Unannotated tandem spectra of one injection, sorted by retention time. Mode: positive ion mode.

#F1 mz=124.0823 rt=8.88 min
105.9406 (53), 124.0832 (999)

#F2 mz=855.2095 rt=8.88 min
167.0527 (145), 223.0584 (136), 281.0602 (107), 285.0149 (124), 297.0857 (109), 299.0617 (197), 356.0679 (117), 361.0374 (147), 371.1028 (257), 372.1059 (264), 373.1015 (136), 429.1032 (143), 447.1345 (245), 855.2120 (999)

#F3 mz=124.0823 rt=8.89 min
84.0673 (42), 85.0678 (46), 106.0653 (44), 124.0815 (999)

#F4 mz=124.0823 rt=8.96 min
83.0543 (37), 105.0638 (26), 112.0354 (24), 124.0819 (999)

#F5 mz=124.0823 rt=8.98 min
83.0605 (30), 107.0685 (36), 124.0820 (999)

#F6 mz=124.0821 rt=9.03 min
99.9990 (21), 106.0656 (25), 124.0816 (999)

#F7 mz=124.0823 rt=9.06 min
83.0445 (75), 124.0816 (999)

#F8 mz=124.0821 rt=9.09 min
83.0426 (56), 83.0535 (44), 107.0544 (53), 116.9356 (28), 124.0821 (999)

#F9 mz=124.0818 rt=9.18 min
79.0412 (49), 80.0404 (26), 96.0376 (32), 106.0672 (33), 124.0812 (999)

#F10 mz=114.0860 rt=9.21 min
86.0801 (47), 108.0077 (63), 109.0080 (127), 114.0863 (999)

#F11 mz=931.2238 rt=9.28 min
223.0668 (215), 225.0392 (131), 285.0130 (157), 357.0701 (142), 358.0789 (126), 371.1053 (176), 372.1003 (213), 373.1034 (258), 376.1009 (116), 431.0906 (249), 445.1133 (121), 447.1263 (120), 929.2227 (898), 931.2238 (999)

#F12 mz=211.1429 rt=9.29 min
86.0518 (109), 86.0902 (352), 98.0539 (105), 114.0845 (97), 123.0666 (109), 126.0400 (45), 136.0740 (109), 138.1194 (79), 163.0134 (131), 168.1343 (75), 177.1490 (79), 183.1455 (135), 211.1405 (999)

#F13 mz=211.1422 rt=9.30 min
98.0501 (50), 109.0681 (68), 119.0412 (168), 125.0676 (118), 127.0802 (141), 136.1202 (95), 138.1242 (109), 150.0616 (263), 170.1873 (82), 183.1518 (136), 209.0787 (136), 211.1406 (999)

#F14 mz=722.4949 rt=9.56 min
251.0430 (120), 252.0455 (48), 327.0768 (144), 328.0771 (53), 439.2011 (253), 495.2791 (221), 496.2739 (170), 551.3294 (72), 607.3906 (173), 608.3963 (125), 663.4571 (431), 664.4610 (157), 685.4370 (999), 686.4442 (256)

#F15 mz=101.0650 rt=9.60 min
100.0742 (122), 100.8095 (52), 101.0651 (999)

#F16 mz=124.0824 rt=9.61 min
83.0523 (33), 107.0508 (40), 122.0651 (22), 124.0827 (999)

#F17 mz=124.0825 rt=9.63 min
82.0577 (51), 106.0689 (50), 107.0549 (48), 124.0823 (999)

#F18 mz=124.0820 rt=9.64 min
83.0519 (57), 106.0677 (38), 116.9665 (45), 121.9610 (27), 124.0818 (999)

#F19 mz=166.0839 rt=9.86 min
103.0494 (44), 107.0412 (112), 120.0745 (999), 120.9579 (44), 121.0794 (217), 121.8736 (44), 122.9691 (55), 124.0794 (158), 125.0684 (81), 132.0703 (77), 139.1165 (37), 148.1024 (66), 149.0549 (79), 166.0843 (415)

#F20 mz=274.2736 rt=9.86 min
88.0683 (999), 106.0802 (329), 107.9602 (565), 118.0115 (302), 163.1358 (302), 216.0911 (460), 230.2525 (158), 254.2532 (224)

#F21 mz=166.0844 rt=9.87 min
103.0495 (181), 108.0017 (48), 120.0745 (999), 121.0800 (47), 123.0805 (25), 124.0810 (231), 124.1100 (37), 131.0433 (40), 137.1026 (50), 139.0801 (58), 147.0855 (38), 149.0561 (76), 149.1074 (47), 166.0853 (316)

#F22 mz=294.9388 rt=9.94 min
90.9699 (999), 97.0923 (66), 108.9856 (55), 111.0863 (43), 111.1148 (83), 158.0119 (66), 158.9609 (522), 202.0729 (66), 213.1147 (63), 217.1033 (69), 226.9579 (161), 236.9901 (95), 252.2637 (60), 254.2819 (77)

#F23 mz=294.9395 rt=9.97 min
83.0772 (72), 90.9697 (999), 121.1017 (82), 123.1119 (69), 139.1334 (69), 153.1596 (59), 158.1871 (66), 158.9615 (220), 161.9700 (77), 178.9974 (56), 207.8601 (87), 226.9482 (69), 235.2321 (59), 254.2781 (110)

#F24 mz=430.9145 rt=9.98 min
80.9423 (73), 90.9714 (747), 158.9595 (289), 184.8853 (48), 226.9511 (999), 242.8470 (65), 252.8748 (101), 294.8815 (63), 327.1498 (40), 361.9878 (48), 429.2189 (48), 429.3185 (156)

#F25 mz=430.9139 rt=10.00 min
90.9712 (570), 147.0998 (42), 158.9608 (580), 159.9649 (34), 167.0104 (29), 176.0941 (37), 202.9047 (29), 225.0070 (39), 226.9503 (999), 248.9728 (29), 252.8661 (29), 267.1054 (37), 312.3042 (42), 362.9885 (31)

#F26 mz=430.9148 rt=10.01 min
90.9693 (400), 158.9388 (23), 158.9616 (428), 159.9593 (21), 226.9511 (999), 227.9555 (24), 244.9531 (32), 270.8940 (13), 316.0940 (17), 319.0093 (13), 320.8722 (18), 428.3239 (37)

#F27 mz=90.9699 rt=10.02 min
78.9898 (118), 87.9972 (999), 88.0166 (180), 88.9985 (129)

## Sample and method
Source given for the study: Homo sapiens
Instrument: maXis
Setting: aerobic
Material: culture supernatant
Medium: tryptic soy broth
Strain: Staphylococcus epidermidis NIHLM031
Method: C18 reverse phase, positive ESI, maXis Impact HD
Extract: SPE, 100% methanol elution
Project: HMP cultures full set
Tags: bacteria, cultures, gut
Repository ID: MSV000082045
